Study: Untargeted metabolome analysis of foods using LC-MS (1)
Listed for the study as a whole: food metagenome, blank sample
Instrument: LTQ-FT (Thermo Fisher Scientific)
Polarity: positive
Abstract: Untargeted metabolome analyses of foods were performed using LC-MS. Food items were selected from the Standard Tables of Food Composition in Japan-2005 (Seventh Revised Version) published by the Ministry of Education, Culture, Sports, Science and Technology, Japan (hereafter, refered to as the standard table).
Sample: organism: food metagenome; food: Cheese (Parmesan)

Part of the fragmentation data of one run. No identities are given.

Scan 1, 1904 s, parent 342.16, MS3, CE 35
324.1534	100
313.7420	5
297.1955	31
296.3665	30
295.4730	5
243.0206	75
225.0724	3

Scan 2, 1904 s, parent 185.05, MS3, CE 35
156.7303	5
114.1119	5
85.9804	100
72.0490	17

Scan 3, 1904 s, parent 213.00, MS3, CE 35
185.1857	100
184.5740	7
112.9750	4

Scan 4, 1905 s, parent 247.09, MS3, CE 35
228.9226	12
201.2941	3
148.0110	100
129.9895	3
71.8033	3

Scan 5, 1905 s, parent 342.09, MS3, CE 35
324.6571	7
324.0199	100
295.9417	31
243.1503	99

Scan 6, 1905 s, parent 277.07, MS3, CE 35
249.0876	100

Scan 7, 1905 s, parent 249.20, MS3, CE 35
232.0814	7
204.1316	98
164.0064	12
155.7145	2
148.0316	2
136.0515	100
86.0429	5
61.8688	3

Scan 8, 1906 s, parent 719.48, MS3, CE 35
702.5926	100
701.3822	58
692.4172	9
691.4039	13
689.3576	6
684.5477	3
683.2845	10
674.6843	23
673.7730	6
657.9208	3
632.6392	4
615.0850	3
605.2690	3
588.6632	2
587.5914	10
549.0007	10
547.5776	3
519.9095	2
519.2068	5
518.0949	3
485.8835	3
474.4730	2
462.5318	3
337.1770	3

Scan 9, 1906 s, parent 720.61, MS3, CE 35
703.4626	66
702.4907	100
692.6533	65
633.4896	3
632.4735	4
630.6204	4
623.7100	3
622.6558	3
615.6014	14
607.5090	6
588.8013	4
587.3610	4
584.0768	3
582.5984	3
571.1210	6
536.5985	3
510.3694	8
502.3904	7
489.4534	4
485.3229	9
474.2065	2
453.1686	7
452.2841	8
435.4630	5
322.2945	6
252.4099	5

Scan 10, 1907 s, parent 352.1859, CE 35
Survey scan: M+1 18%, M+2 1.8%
277.0774	100
249.1617	7

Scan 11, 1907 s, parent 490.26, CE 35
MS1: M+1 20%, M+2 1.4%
472.2707	20
471.1559	36
454.1292	3
453.2855	6
343.1702	38
342.0995	79
325.1830	39
324.0898	47
297.1521	13
296.1523	10
248.1128	32
247.1113	100
244.1029	15
243.0675	21
230.1374	3
229.1686	6
225.1669	3
215.0550	7
148.0645	23

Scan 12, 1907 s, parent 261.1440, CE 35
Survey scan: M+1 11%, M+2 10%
247.1510	2
244.2471	36
243.0900	19
198.1120	7
131.9804	100
85.9862	22

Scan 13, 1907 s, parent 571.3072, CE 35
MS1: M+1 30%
558.8325	2
553.2048	15
329.1519	5
276.1004	2
230.1774	100
213.1776	6

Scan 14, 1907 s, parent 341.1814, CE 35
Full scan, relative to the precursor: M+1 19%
323.1813	48
305.1270	8
279.2353	4
238.1879	2
155.9863	100
110.0105	12

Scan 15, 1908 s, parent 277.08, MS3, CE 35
249.0952	100

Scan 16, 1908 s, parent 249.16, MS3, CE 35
232.3215	4
204.1951	100
163.9406	3
148.3818	3
135.9191	72
86.0147	2

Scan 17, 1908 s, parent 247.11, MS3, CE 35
229.1245	7
212.1729	3
148.0413	100
129.9214	5
72.0275	4

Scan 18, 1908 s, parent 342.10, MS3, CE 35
324.2465	100
294.7499	15
243.3279	67

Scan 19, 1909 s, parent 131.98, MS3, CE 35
85.9976	100

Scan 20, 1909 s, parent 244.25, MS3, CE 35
216.0675	5
198.1144	100
130.0602	5

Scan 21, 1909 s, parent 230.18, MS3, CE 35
213.1124	100
212.0241	24
184.0891	5
132.9185	23
125.1150	3
124.4381	3
115.8935	5
69.9375	4

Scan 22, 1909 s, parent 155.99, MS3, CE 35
110.0787	100

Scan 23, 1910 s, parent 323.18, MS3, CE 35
305.2528	100
279.0996	85
277.2275	2
261.1816	5
235.1083	3
210.2261	3
193.9371	6
110.0718	18

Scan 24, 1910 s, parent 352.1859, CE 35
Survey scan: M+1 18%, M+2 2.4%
277.0555	100
249.1989	5

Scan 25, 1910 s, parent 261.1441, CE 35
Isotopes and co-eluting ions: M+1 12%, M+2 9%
244.1434	35
243.1482	12
215.0721	3
198.1755	5
132.0069	100
85.9430	15

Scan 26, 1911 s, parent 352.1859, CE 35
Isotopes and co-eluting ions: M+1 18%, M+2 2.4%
278.0384	100
277.2019	27
250.2359	4

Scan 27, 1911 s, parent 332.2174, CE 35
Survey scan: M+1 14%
326.6767	2
324.2988	3
315.3011	5
314.1890	24
309.9095	3
296.3149	17
289.3595	6
259.7182	2
219.2155	4
202.9794	3
201.1607	6
196.2332	5
185.9158	6
158.0652	7
146.9849	100
130.1130	33
129.0920	35

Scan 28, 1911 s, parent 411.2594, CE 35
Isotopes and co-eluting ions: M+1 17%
213.1691	100

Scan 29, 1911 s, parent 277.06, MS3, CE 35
249.0986	100

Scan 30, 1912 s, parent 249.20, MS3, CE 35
204.0769	90
164.1345	18
146.9969	3
136.0219	100
125.9037	4
121.9381	4
85.9420	3
